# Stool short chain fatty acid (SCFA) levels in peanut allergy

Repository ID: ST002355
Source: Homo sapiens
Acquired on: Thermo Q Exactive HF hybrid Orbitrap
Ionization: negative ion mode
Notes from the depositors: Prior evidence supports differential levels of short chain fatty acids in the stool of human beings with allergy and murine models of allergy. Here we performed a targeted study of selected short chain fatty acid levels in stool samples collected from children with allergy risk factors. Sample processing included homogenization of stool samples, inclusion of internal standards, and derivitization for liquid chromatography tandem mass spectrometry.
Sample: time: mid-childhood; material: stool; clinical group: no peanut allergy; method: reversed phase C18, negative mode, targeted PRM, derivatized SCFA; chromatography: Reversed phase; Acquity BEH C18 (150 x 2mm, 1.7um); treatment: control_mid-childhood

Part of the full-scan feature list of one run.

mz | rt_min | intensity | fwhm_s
429.8604 | 8.97 | 6.1e3 | 6
345.0185 | 8.97 | 5.7e3 | 3
329.1109 | 8.97 | 7.7e3 | 3
365.0046 | 8.97 | 6.6e3 | 9
201.1131 | 8.98 | 7.4e3 | 21
344.1450 | 8.98 | 1.3e4 | 3
218.9634 | 8.98 | 6.6e3 | 4
174.9981 | 8.98 | 6.4e3 | 1
207.0510 | 8.98 | 5.8e3 | 5
245.0049 | 8.98 | 6.4e3 | 8
327.0479 | 8.98 | 5.5e3 | 2
341.1261 | 8.99 | 1.5e4 | 3
283.9474 | 8.99 | 5.9e3 | 4
186.9984 | 8.99 | 5.8e3 | 5
192.8901 | 8.99 | 6.3e3 | 18
154.8978 | 8.99 | 6.0e3 | 3
204.9892 | 8.99 | 5.5e3 | 3
170.9868 | 9.00 | 1.3e4 | 2
350.8590 | 9.00 | 7.0e3 | 15
346.9979 | 9.00 | 6.8e3 | 7
155.8650 | 9.00 | 5.6e3 | 3
186.8877 | 9.00 | 6.5e3 | 5
267.0266 | 9.00 | 6.5e3 | 23
230.9001 | 9.00 | 6.1e3 | 6
257.9193 | 9.00 | 5.5e3 | 4
190.9934 | 9.01 | 1.8e4 | 12
433.8726 | 9.01 | 5.8e3 | 3
349.0300 | 9.01 | 5.5e3 | 6
174.9971 | 9.01 | 7.9e3 | 5
431.1329 | 9.01 | 7.7e3 | 2
322.9778 | 9.01 | 7.2e3 | 34
367.0406 | 9.01 | 6.2e3 | 2
229.9941 | 9.01 | 6.8e3 | 10
314.8746 | 9.01 | 6.6e3 | 9
186.9985 | 9.01 | 6.3e3 | 2
304.9179 | 9.01 | 6.0e3 | 4
318.8755 | 9.02 | 6.2e3 | 9
207.9842 | 9.03 | 5.5e3 | 6
190.9934 | 9.03 | 1.9e4 | 4
329.8391 | 9.03 | 1.2e4 | 60
337.1876 | 9.03 | 1.1e4 | 5
215.0136 | 9.03 | 6.1e3 | 2
170.9869 | 9.04 | 1.1e4 | 6
185.0274 | 9.04 | 6.1e3 | 4
230.9090 | 9.04 | 9.1e3 | 16
164.0460 | 9.04 | 8.4e3 | 57
387.0105 | 9.04 | 6.0e3 | 14
207.0049 | 9.05 | 6.3e3 | 11
208.0726 | 9.05 | 1.0e4 | 6
301.0321 | 9.05 | 5.8e3 | 3
433.0127 | 9.05 | 6.4e3 | 8
283.9474 | 9.05 | 6.1e3 | 2
235.9902 | 9.06 | 1.3e4 | 4
329.0073 | 9.06 | 7.2e3 | 11
304.9178 | 9.06 | 6.5e3 | 2
364.8786 | 9.06 | 6.2e3 | 4
162.9984 | 9.06 | 6.1e3 | 5
275.9065 | 9.06 | 5.9e3 | 3
212.9981 | 9.06 | 5.6e3 | 3
168.0297 | 9.07 | 6.3e3 | 8
248.9994 | 9.08 | 1.0e4 | 26
185.0027 | 9.08 | 6.5e3 | 6
363.0434 | 9.08 | 6.3e3 | 2
295.0215 | 9.08 | 6.2e3 | 9
272.9977 | 9.08 | 6.1e3 | 6
247.0201 | 9.08 | 7.9e3 | 40
174.9979 | 9.08 | 7.3e3 | 4
307.8911 | 9.08 | 7.2e3 | 15
289.0322 | 9.09 | 1.8e4 | 61
253.1086 | 9.09 | 1.5e4 | 8
299.0270 | 9.09 | 7.7e3 | 2
377.0450 | 9.09 | 5.7e3 | 2
155.8649 | 9.09 | 5.7e3 | 3
285.0372 | 9.09 | 7.9e3 | 36
208.9842 | 9.09 | 1.5e4 | 25
470.1438 | 9.09 | 8.4e3 | 2
347.0139 | 9.09 | 5.7e3 | 7
253.0308 | 9.09 | 5.6e3 | 2
477.0390 | 9.10 | 6.7e3 | 7
186.9984 | 9.10 | 5.5e3 | 2
283.0580 | 9.10 | 6.2e3 | 9
297.0172 | 9.10 | 6.1e3 | 12
294.9989 | 9.10 | 6.1e3 | 7
215.0135 | 9.10 | 6.1e3 | 4
393.0201 | 9.10 | 6.0e3 | 5
222.0885 | 9.10 | 5.6e3 | 3
207.8780 | 9.10 | 5.5e3 | 5
308.1569 | 9.11 | 2.2e4 | 4
283.1348 | 9.11 | 1.5e4 | 3
291.1667 | 9.11 | 1.4e4 | 3
294.0106 | 9.11 | 9.9e3 | 26
174.9972 | 9.11 | 7.9e3 | 2
185.0063 | 9.11 | 5.6e3 | 5
344.9795 | 9.11 | 1.8e4 | 10
342.0519 | 9.11 | 6.9e3 | 2
246.1580 | 9.11 | 6.5e3 | 1
207.0510 | 9.11 | 6.2e3 | 4
242.0141 | 9.11 | 6.2e3 | 2
184.8969 | 9.11 | 6.0e3 | 4
343.0229 | 9.11 | 5.9e3 | 3
261.0169 | 9.12 | 1.3e4 | 22
243.1482 | 9.12 | 8.5e3 | 3
322.8875 | 9.12 | 7.0e3 | 8
311.0167 | 9.12 | 6.7e3 | 16
265.0310 | 9.12 | 7.7e3 | 50
235.9905 | 9.13 | 1.4e4 | 2
242.8749 | 9.13 | 6.5e3 | 5
189.8886 | 9.13 | 6.1e3 | 5
324.1762 | 9.14 | 1.4e4 | 3
315.8338 | 9.14 | 1.1e4 | 58
222.0521 | 9.14 | 9.8e3 | 3
186.9291 | 9.14 | 7.6e3 | 5
411.0105 | 9.14 | 6.7e3 | 7
376.9866 | 9.14 | 6.2e3 | 4
427.0418 | 9.14 | 6.6e3 | 13
262.0474 | 9.14 | 6.0e3 | 2
443.0966 | 9.14 | 2.8e4 | 3
174.9973 | 9.14 | 7.1e3 | 4
284.9972 | 9.14 | 6.5e3 | 4
225.9159 | 9.14 | 5.9e3 | 1
415.1381 | 9.15 | 2.0e4 | 3
216.9372 | 9.15 | 9.6e3 | 59
322.9979 | 9.15 | 8.0e3 | 9
161.9129 | 9.15 | 5.6e3 | 2
312.9734 | 9.15 | 1.3e4 | 7
322.9778 | 9.15 | 6.9e3 | 2
200.9193 | 9.15 | 6.9e3 | 6
304.9179 | 9.16 | 7.9e3 | 5
256.8467 | 9.16 | 7.7e3 | 14
377.0450 | 9.16 | 6.0e3 | 3
325.9016 | 9.16 | 5.5e3 | 2
251.0515 | 9.16 | 8.3e3 | 19
345.0184 | 9.16 | 6.2e3 | 2
364.8785 | 9.16 | 6.1e3 | 4
408.2248 | 9.17 | 9.1e3 | 2
272.9973 | 9.17 | 8.9e3 | 5
152.0346 | 9.17 | 8.0e3 | 5
261.8928 | 9.17 | 6.2e3 | 2
164.9963 | 9.17 | 6.2e3 | 3
185.0274 | 9.17 | 5.7e3 | 3
347.0778 | 9.17 | 1.9e4 | 3
274.0784 | 9.17 | 1.7e4 | 3
298.1568 | 9.17 | 1.3e4 | 11
237.1014 | 9.17 | 8.3e3 | 2
226.9008 | 9.17 | 6.3e3 | 4
403.8793 | 9.17 | 5.7e3 | 2
299.1002 | 9.18 | 2.7e4 | 3
282.1100 | 9.18 | 9.6e3 | 2
194.9056 | 9.18 | 9.2e3 | 31
302.9916 | 9.18 | 7.3e3 | 6
202.9935 | 9.18 | 1.1e4 | 10
370.9956 | 9.18 | 7.0e3 | 5
294.9991 | 9.18 | 6.4e3 | 3
234.7616 | 9.19 | 2.4e4 | 3
339.1104 | 9.19 | 1.9e4 | 2
326.1883 | 9.19 | 1.5e4 | 16
170.9869 | 9.19 | 1.2e4 | 6
263.0123 | 9.19 | 1.1e4 | 6
236.9957 | 9.19 | 9.3e3 | 59
321.0383 | 9.19 | 7.4e3 | 17
230.7664 | 9.19 | 2.7e4 | 4
351.0291 | 9.19 | 1.7e4 | 5
427.0780 | 9.19 | 1.6e4 | 2
265.0111 | 9.19 | 1.4e4 | 31
164.9283 | 9.19 | 1.3e4 | 13
417.0013 | 9.19 | 1.2e4 | 59
423.0087 | 9.19 | 8.9e3 | 36
367.0201 | 9.20 | 1.3e4 | 3
445.0325 | 9.20 | 1.1e4 | 28
228.9030 | 9.20 | 9.9e3 | 60
337.0137 | 9.21 | 2.5e4 | 4
209.9353 | 9.21 | 1.8e4 | 13
397.0311 | 9.21 | 1.1e4 | 4
191.0195 | 9.21 | 1.0e4 | 17
271.0016 | 9.21 | 2.4e4 | 57
455.1731 | 9.22 | 2.6e4 | 4
373.1835 | 9.22 | 2.5e4 | 1
321.0185 | 9.22 | 2.5e4 | 5
339.0534 | 9.22 | 2.1e4 | 2
331.0228 | 9.23 | 2.9e4 | 5
260.9971 | 9.23 | 2.6e4 | 11
212.9791 | 9.23 | 2.4e4 | 5
206.9885 | 9.24 | 3.0e4 | 59
229.1654 | 9.24 | 2.6e4 | 3
250.9952 | 9.24 | 2.5e4 | 28
327.0852 | 9.24 | 1.7e4 | 4
335.0141 | 9.24 | 2.3e4 | 5
328.9044 | 9.24 | 2.2e4 | 64
171.0069 | 9.24 | 2.2e4 | 7
153.0523 | 9.24 | 1.7e4 | 4
317.0071 | 9.25 | 3.0e4 | 5
399.0105 | 9.25 | 2.6e4 | 5
423.1670 | 9.25 | 2.6e4 | 3
487.1790 | 9.25 | 2.4e4 | 4
369.0197 | 9.25 | 2.3e4 | 6
338.9890 | 9.25 | 2.1e4 | 6
463.0232 | 9.25 | 2.0e4 | 6
151.0393 | 9.26 | 2.3e4 | 20
190.9934 | 9.26 | 1.9e4 | 19
165.0187 | 9.26 | 1.6e4 | 14
